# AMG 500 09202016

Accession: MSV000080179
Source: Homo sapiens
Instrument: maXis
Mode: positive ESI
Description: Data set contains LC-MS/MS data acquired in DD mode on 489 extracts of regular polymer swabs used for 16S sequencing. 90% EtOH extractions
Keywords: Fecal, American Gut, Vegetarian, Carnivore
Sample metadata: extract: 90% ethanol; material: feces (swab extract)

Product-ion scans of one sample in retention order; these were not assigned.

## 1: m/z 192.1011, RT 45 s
89.0149	85
94.0744	58
134.0589	109
141.9787	53
147.0912	65
149.0817	136
150.0919	224
152.9281	60
153.9477	41
157.0038	58
167.9648	72
180.9080	35
192.1022	999

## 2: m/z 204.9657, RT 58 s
118.9987	706
128.9497	829
135.0483	975
149.9836	658
163.0250	999
163.9360	487
178.9641	731
179.1064	341
181.9411	658

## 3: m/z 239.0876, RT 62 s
74.9318	70
89.0461	110
89.0604	267
98.9747	117
126.9715	95
128.9895	106
131.9839	135
134.0757	176
134.9580	124
144.9990	132
155.1003	117
164.9628	194
167.0879	117
178.9970	110
179.0692	73
195.0081	139
195.9123	117
197.0077	110
199.9988	132
201.0077	121
201.0802	176
204.0379	157
223.8756	91
235.9881	51
239.0903	999

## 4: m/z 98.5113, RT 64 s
87.0033	999
96.0063	394

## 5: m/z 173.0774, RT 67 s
92.9680	93
93.0297	75
111.9860	88
125.9631	96
131.9261	91
140.0247	91
148.9732	86
149.9363	42
150.0102	270
150.9843	70
154.9783	80
155.9795	101
173.0782	999

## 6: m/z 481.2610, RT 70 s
116.9628	18
117.0126	18
164.0203	18
165.0076	20
178.9266	16
182.9886	16
194.9725	20
239.0876	16
255.0141	19
259.0121	17
272.9720	18
278.9053	19
299.1785	16
300.9980	17
311.2018	17
326.9508	16
327.0177	20
327.1139	22
327.2144	16
363.8941	17
372.1619	16
373.7179	18
388.8495	20
417.2209	18
444.2773	24
452.9353	19
479.2456	120
481.2611	999

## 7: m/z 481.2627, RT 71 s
141.0557	24
146.9965	18
161.0284	20
161.7949	18
162.0087	19
168.9404	16
178.1159	32
219.0209	24
224.1054	20
235.0859	16
236.9883	25
267.1036	16
280.8544	16
286.0945	22
293.0823	17
299.0867	18
344.9843	22
379.1661	16
391.0415	20
413.8973	21
417.0988	18
419.0074	16
420.0213	20
430.9626	19
468.5730	16
470.1781	29
479.2411	127
481.2604	999

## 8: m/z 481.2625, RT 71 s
89.0599	24
116.9832	28
127.9908	25
147.0431	21
172.9933	19
182.9732	19
195.0475	19
206.8573	17
228.1318	22
267.8920	21
309.0087	26
316.9377	19
324.9449	25
336.8335	22
347.8804	21
357.9743	16
374.7428	16
377.2178	19
383.9130	19
406.1931	16
407.3326	22
423.1702	19
437.8521	19
440.2498	22
461.2943	22
461.8865	23
479.2542	127
481.2611	999

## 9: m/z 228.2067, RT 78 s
117.9326	112
118.9394	159
128.9492	568
141.0371	138
145.9353	165
146.9610	218
146.9976	127
153.9609	133
163.9380	186
175.1505	143
181.0393	133
181.9528	999
185.9636	149
186.9312	122
186.9630	202
197.9971	202
199.9929	202
203.9890	170
204.8631	58
204.9621	505
204.9995	154
205.1741	112
225.0553	159

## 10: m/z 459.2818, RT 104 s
89.0591	817
93.0700	121
103.0340	65
133.0835	999
147.0640	140
163.9810	87
175.0944	79
177.1122	811
178.1125	180
190.8917	93
207.1225	95
221.1441	199
223.1352	107
251.0072	65
285.0984	98
315.1359	98
319.1660	112
327.2031	73
348.8185	79
360.8746	90
371.2173	160
375.2068	79
392.4201	67
399.1659	87
403.7616	138
415.2448	67
443.2159	163
453.3097	65

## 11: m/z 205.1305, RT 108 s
134.9753	55
146.9660	215
158.9667	92
162.9695	78
163.9393	96
176.1004	126
178.1172	496
191.0323	96
196.1263	111
205.1315	999

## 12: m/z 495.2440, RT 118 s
153.9972	33
154.8420	43
155.0662	26
157.1895	40
170.1223	53
216.9779	36
244.0122	31
263.8690	33
267.7739	23
284.9163	29
336.8166	39
389.1805	33
405.4773	30
430.0853	49
436.2630	39
437.2393	243
437.7883	29
438.2391	36
439.2292	32
447.7785	27
454.0248	36
459.2523	22
461.8530	39
474.0952	44
479.2455	37
479.7937	54
492.2017	23
495.2412	999

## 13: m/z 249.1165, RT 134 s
98.0575	76
113.0675	51
131.9739	96
150.0092	89
151.9644	62
161.0667	156
181.0282	76
183.0778	231
195.0249	36
208.0504	53
213.1226	82
218.0982	125
223.0508	58
227.0247	40
237.8733	60
249.1164	999

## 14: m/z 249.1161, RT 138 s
95.0832	56
118.9996	24
122.1003	35
139.0557	76
140.0288	53
157.1002	39
163.0026	53
163.0287	79
174.0716	87
181.0387	34
189.0416	87
195.0477	77
196.0901	63
207.0573	206
217.8775	35
219.0582	47
225.0628	21
227.0928	58
231.0533	39
234.0471	74
235.9645	90
249.1170	999

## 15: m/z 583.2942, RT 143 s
525.2878	208
526.2929	40
527.2998	10
583.2937	999

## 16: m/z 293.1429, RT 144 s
87.0460	29
89.0559	21
119.0020	33
139.0511	35
141.0723	15
145.0183	26
147.0225	17
148.0532	14
152.0603	19
155.0962	19
161.0629	55
163.0263	49
177.1133	25
181.0337	94
187.0279	23
189.0423	57
205.0958	17
207.0224	17
207.0497	54
207.1185	15
225.0620	65
233.0713	102
251.0851	73
264.9154	16
271.1282	42
277.1048	26
278.0985	27
293.1432	999

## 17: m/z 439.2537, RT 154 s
80.0551	48
87.0421	86
89.0586	999
90.0613	76
103.0366	67
107.0680	54
124.0802	90
133.0844	915
134.0898	61
144.0771	296
146.0949	39
155.0985	156
166.0880	223
175.0945	62
177.1113	380
188.1027	111
199.1275	60
210.1170	70
221.1360	70
234.0821	37
265.1629	63
269.1122	38
283.1732	40
284.1708	36
309.1906	54
421.2263	60
436.2199	36
437.2380	160

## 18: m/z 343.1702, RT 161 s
77.0568	24
88.0718	22
89.0605	29
91.0563	28
109.0609	26
121.1018	22
145.0968	25
153.0635	26
167.1409	22
173.0915	19
177.1044	26
183.0589	22
189.0153	24
203.0154	22
207.1165	22
209.1110	25
224.9643	24
243.1563	28
252.1456	20
271.0801	25
295.8588	29
307.2663	23
313.2071	22
315.1610	23
323.1438	20
341.1585	108
341.2013	64
343.1695	999

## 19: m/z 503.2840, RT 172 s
77.0391	37
89.0580	159
90.0587	55
102.0656	63
107.0858	68
111.0700	50
124.0762	89
133.0844	220
142.0815	40
145.0986	52
146.0977	49
146.1117	40
166.0890	36
177.1087	107
188.1051	43
199.1340	121
205.0842	54
210.1160	41
221.1381	48
273.1466	47
313.1255	51
339.1858	62
341.2153	42
456.3148	143
457.3100	53
458.3074	38
483.3465	44
503.2806	999

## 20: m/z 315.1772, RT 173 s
95.0835	109
123.1177	106
126.0882	86
132.0864	112
133.0677	75
133.1019	75
145.0629	66
162.9690	95
164.1490	109
175.1120	66
180.0728	123
191.0623	112
201.1638	135
202.0840	89
213.1542	72
217.0597	69
225.1466	103
227.1213	86
229.1317	92
239.1511	100
280.2407	123
280.2701	123
281.2433	72
291.9482	75
312.8963	112
313.1951	221
313.2376	135
315.1817	999

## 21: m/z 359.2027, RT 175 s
81.0692	118
84.0786	64
105.0685	68
111.0785	66
118.0598	75
119.0816	61
120.0841	71
121.0614	71
123.1170	174
126.0427	64
128.0708	73
131.0848	85
143.0900	68
148.0765	110
156.0877	70
161.0998	84
161.9984	92
171.0817	64
173.1237	66
176.0729	66
177.0853	84
189.0933	64
199.1046	82
256.0220	68
263.1588	117
356.7082	71
357.1889	89
359.2038	999

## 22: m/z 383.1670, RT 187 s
79.0561	35
83.0095	42
92.0626	27
93.0681	53
95.0462	42
121.1005	252
122.1067	31
135.1159	27
146.1036	35
161.1318	32
173.0764	29
203.1442	32
231.1209	25
261.1439	56
263.1261	49
263.1676	36
321.1643	322
322.1695	61
323.1458	257
323.1876	60
324.1422	73
381.1879	819
381.2565	52
383.1680	999

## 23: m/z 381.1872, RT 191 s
81.0704	22
83.0520	27
91.0522	30
105.0669	42
107.0876	25
121.0981	82
133.0652	21
133.0979	23
137.0944	21
145.0995	55
159.0891	23
161.1281	25
177.1248	34
179.1434	52
183.0957	23
213.0600	30
224.1534	31
225.0685	22
237.1428	31
247.0849	23
261.1431	82
287.0485	23
319.1537	36
321.1679	160
322.1665	23
323.1497	47
379.1725	118
381.1888	999

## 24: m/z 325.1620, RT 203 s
81.0709	61
83.0102	26
107.0824	42
109.0601	32
109.0994	39
123.1161	179
133.0809	21
135.1133	35
140.1247	25
145.1003	21
147.1122	40
161.1349	43
163.1483	38
171.0115	22
179.0923	22
183.1424	28
203.1418	21
205.1606	60
241.1958	26
263.1228	21
263.1563	76
264.1691	44
265.1379	250
265.1852	23
285.2879	20
323.1787	552
323.2623	32
325.1626	999

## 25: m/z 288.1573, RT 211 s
81.0678	56
93.0694	51
123.0807	75
133.1114	42
135.0442	568
136.0458	75
138.0940	289
139.0928	193
142.0573	91
143.0823	88
159.1180	72
168.1073	135
172.0780	72
175.9634	112
187.1456	58
194.1573	51
265.0820	128
288.1552	999

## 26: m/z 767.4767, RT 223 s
89.0589	8
133.0847	11
199.1675	26
200.1709	24
595.3251	11
688.5216	6
763.5351	12
764.5212	6
764.5508	6
767.4771	999

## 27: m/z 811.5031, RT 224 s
89.0585	6
133.0843	8
177.1084	6
199.1682	61
200.1715	34
639.3596	10
790.5244	7
791.5426	7
807.5549	15
808.5563	15
811.5025	999

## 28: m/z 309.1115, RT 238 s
91.0501	56
107.0516	136
119.0485	294
121.0622	72
125.1312	72
131.0484	162
132.0548	42
133.0654	49
133.0996	37
147.0430	999
148.0489	92
165.0853	60
167.1013	56
168.0562	39
189.0521	107
210.0621	62
225.0922	735
226.0919	224
230.1405	63
249.1849	41
303.0506	48
307.1024	58
307.2323	70
309.1129	521

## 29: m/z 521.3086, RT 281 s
89.0564	38
93.0705	13
102.0651	11
117.0901	11
125.0957	18
126.0285	15
133.0818	24
133.1015	11
147.1141	13
155.1103	11
171.1384	24
218.1135	11
227.2020	26
230.2021	14
261.1414	11
291.2317	13
325.2722	26
359.1803	12
395.1697	17
401.2652	12
435.1928	16
459.2887	11
463.2995	60
477.2700	12
518.3719	243
519.3039	30
519.3848	43
521.3076	999

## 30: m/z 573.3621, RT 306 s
119.0834	8
177.1120	8
256.2356	8
287.1469	7
305.1530	7
319.1337	20
345.1514	10
363.1629	70
364.1671	17
515.3568	100
516.3632	17
573.3608	999

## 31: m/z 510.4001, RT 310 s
255.2314	999
256.2351	175

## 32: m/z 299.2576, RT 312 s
81.0690	227
83.0850	321
95.0846	130
97.1007	393
107.0845	86
109.1005	142
111.1160	237
123.1149	193
125.0938	70
125.1313	134
133.1000	80
139.1474	78
141.1267	823
142.1308	77
149.1328	83
161.1298	74
165.1258	81
179.1414	92
193.1580	83
235.2422	99
245.2248	360
253.2507	619
254.2541	115
263.2364	297
264.2416	83
281.2469	338
284.2971	101
299.2580	999

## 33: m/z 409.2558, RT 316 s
85.0637	30
95.0825	26
105.0708	33
107.0814	28
109.1021	23
123.1155	29
130.0698	25
145.0985	30
149.0939	46
151.1127	27
187.1545	34
207.2021	37
215.1365	37
219.1177	36
223.1447	28
225.2193	22
227.2016	42
256.2325	146
257.2376	186
277.9544	29
290.2180	26
291.2669	55
349.2355	174
350.2438	28
352.2825	35
407.2825	105
407.3340	28
409.2567	999

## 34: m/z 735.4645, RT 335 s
117.0886	36
171.1366	49
199.1679	39
283.2618	159
451.2173	32
675.4647	105
733.4705	999
735.4658	539

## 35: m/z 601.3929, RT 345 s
85.1023	6
124.0798	7
177.1153	7
283.2633	8
284.2681	7
305.1535	12
319.1353	17
345.1542	9
363.1622	76
364.1659	12
543.3878	102
544.3914	26
545.3986	7
557.3663	6
601.3932	999

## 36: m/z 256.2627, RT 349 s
88.0732	174
97.0657	38
102.0880	66
131.0833	58
159.1145	54
206.8067	63
213.9031	42
236.8753	44
256.2637	999

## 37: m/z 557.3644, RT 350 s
89.0588	11
133.0875	7
261.1321	10
275.1086	14
283.2624	9
284.2643	6
301.1190	7
311.2935	14
319.1355	101
320.1392	18
499.3585	47
500.3647	19
513.3362	7
557.3657	999

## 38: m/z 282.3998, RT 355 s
86.0940	248
95.1249	693
97.1054	744
101.1214	226
107.1303	197
108.1320	277
109.1477	999
110.1505	284
111.1277	284
114.1428	940
121.1529	737
123.1660	277
125.1438	182
126.1552	321
128.1607	394
135.1692	423
137.1582	226
139.1709	226
142.1804	408
149.1972	525
153.1926	241
156.2045	962
167.2136	591
211.2329	190
239.2469	182
266.1872	241

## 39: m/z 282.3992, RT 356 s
81.1027	821
83.0821	182
83.1188	999
86.0907	200
93.1082	289
95.1257	355
100.1174	901
107.1303	338
109.1442	422
110.1467	218
111.1254	621
114.1371	142
121.1331	138
123.1648	138
125.1476	466
128.1625	835
135.1713	621
139.1687	240
142.1855	395
149.1958	391
153.1923	133
172.1978	164
181.2341	178
265.2957	218
265.3236	142

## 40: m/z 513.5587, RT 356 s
81.1033	5
89.0965	12
93.1101	5
95.1266	10
124.1335	13
133.1407	9
134.1456	6
161.1405	5
166.1625	5
257.2081	9
275.2283	83
276.2297	7
455.5275	22
456.5393	10
469.5161	9
513.5599	999

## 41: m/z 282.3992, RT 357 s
81.1050	611
83.0884	379
86.0975	583
87.0820	314
93.1103	805
95.1244	823
97.1048	684
100.1190	537
101.1245	444
105.1169	333
109.1462	842
111.1261	574
114.1389	740
121.1529	999
122.1568	351
125.1465	694
127.1642	462
128.1588	731
139.1698	592
142.1835	666
149.1906	398
149.8428	314
153.1904	546
156.2056	721
167.2042	250
169.8919	278
170.2205	351
236.9814	287

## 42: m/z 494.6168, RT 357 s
80.0890	84
81.1030	120
83.1192	82
87.0806	179
89.0966	999
90.1008	38
95.1253	131
102.1097	95
109.1470	95
117.1371	43
124.1311	47
131.1244	80
133.1421	860
134.1448	100
139.1686	30
155.1662	106
168.1793	67
171.2123	30
175.1701	56
177.1866	426
178.1901	32
221.2311	44
239.2497	88
282.8960	30
284.3515	67
456.5458	36
477.5764	85

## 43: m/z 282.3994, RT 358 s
81.1043	834
83.1191	999
86.0966	207
89.0970	448
95.1250	441
97.1041	289
100.1173	158
107.1303	241
109.1489	214
114.1419	186
127.1319	234
131.1258	303
142.1803	248
156.2012	413
231.7773	289
235.7726	227

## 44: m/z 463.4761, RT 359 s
81.0871	90
97.1223	40
119.1088	45
122.0976	64
127.0854	35
135.1425	40
137.1254	39
149.1262	51
159.1513	59
165.1258	826
166.1263	133
177.1260	92
179.1464	56
191.1449	76
201.1748	46
203.1473	120
205.1676	188
219.1883	48
283.3232	702
284.3284	56
289.2822	35
311.3607	203
372.3781	47
411.4415	36
427.4474	999
428.4574	193
429.4497	38
443.4556	35

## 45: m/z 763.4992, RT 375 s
143.1050	36
171.1372	209
227.1993	231
255.2308	49
311.2930	68
703.4926	48
759.4872	78
760.4914	117
761.5020	968
763.4981	999

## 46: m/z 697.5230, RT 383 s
89.0585	48
133.0860	40
171.1373	822
172.1404	96
199.1687	151
227.1995	999
228.2040	129
311.2937	864
312.2962	141
637.4854	52
697.5291	163

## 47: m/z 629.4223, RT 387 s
91.0574	7
117.0889	7
133.0844	6
146.1084	6
175.1353	9
227.1980	66
228.1996	10
255.2319	14
311.2931	25
312.3023	13
319.1376	16
327.3060	8
363.1601	72
364.1606	25
465.3530	6
504.8050	6
508.4157	7
568.4234	9
571.4110	68
572.4243	11
573.4106	8
585.3903	20
586.3949	12
601.3636	6
626.4183	10
627.4454	7
627.5771	7
629.4230	999

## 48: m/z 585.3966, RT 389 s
119.0836	7
181.1163	5
261.1368	8
275.1082	10
301.1235	5
311.2965	11
312.2984	16
313.3007	11
319.1347	129
320.1364	15
321.1436	5
527.3893	84
528.3997	18
583.4296	5
585.3967	999

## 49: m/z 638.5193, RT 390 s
89.0593	33
133.0844	47
171.1377	757
172.1408	116
177.1124	36
199.1687	926
200.1713	97
227.1996	841
228.2029	138
311.2950	999
312.2986	109
593.4614	48
638.5202	512

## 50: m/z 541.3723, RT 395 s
231.0827	8
275.1095	105
276.1131	12
483.3673	30
484.3728	12
538.2939	21
539.2973	11
541.3716	999

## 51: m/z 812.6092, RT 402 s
199.1685	984
200.1720	115
227.2001	999
228.2033	128
812.6116	578
